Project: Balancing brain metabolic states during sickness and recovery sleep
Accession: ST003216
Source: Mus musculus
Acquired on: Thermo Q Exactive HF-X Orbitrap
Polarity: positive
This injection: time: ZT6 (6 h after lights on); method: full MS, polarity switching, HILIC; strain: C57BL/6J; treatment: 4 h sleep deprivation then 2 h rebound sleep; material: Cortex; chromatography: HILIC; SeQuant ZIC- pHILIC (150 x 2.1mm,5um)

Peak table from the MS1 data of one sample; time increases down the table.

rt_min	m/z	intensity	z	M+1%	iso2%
1.39	177.0870	5.3e5	-	-	-
1.41	920.5920	4.3e6	1	48	15
1.41	259.1690	3.1e6	1	28	-
1.41	338.3414	2.5e6	-	-	-
1.41	597.5560	1.6e6	-	-	-
1.41	120.0883	1.4e6	-	-	-
1.41	223.0636	1.4e6	-	-	-
1.41	339.3447	1.0e6	-	-	-
1.41	525.1798	8.0e5	-	-	-
1.41	491.4051	8.0e5	-	-	-
1.41	118.2974	5.1e5	-	-	-
1.41	430.3888	4.8e5	-	-	-
1.43	199.0365	5.7e6	-	-	-
1.43	742.6355	2.5e6	1	46	-
1.43	714.6042	1.2e6	-	-	-
1.43	209.1536	1.1e6	-	-	-
1.43	620.4367	8.9e5	-	-	-
1.43	340.3571	8.8e5	-	-	-
1.43	89.6172	8.8e5	-	-	-
1.43	147.0804	4.6e5	-	-	-
1.43	658.5371	4.0e5	-	-	-
1.45	325.1391	6.1e6	-	-	-
1.45	733.5564	5.8e6	-	-	-
1.45	98.9841	2.3e6	-	-	-
1.45	736.5750	1.7e6	-	-	-
1.45	399.2502	1.6e6	-	-	-
1.45	84.6193	1.4e6	-	-	-
1.45	878.5688	1.2e6	1	66	-
1.45	780.5530	9.7e5	-	-	-
1.45	570.2821	9.2e5	-	-	-
1.45	86.9505	8.6e5	-	-	-
1.45	344.2216	8.2e5	-	-	-
1.45	297.0822	8.1e5	-	-	-
1.45	190.3949	7.4e5	-	-	-
1.45	285.2789	7.1e5	-	-	-
1.45	402.3378	6.3e5	-	-	-
1.45	440.4094	6.2e5	-	-	-
1.45	86.9513	6.1e5	-	-	-
1.45	346.2778	5.1e5	-	-	-
1.46	312.3258	4.5e6	-	-	-
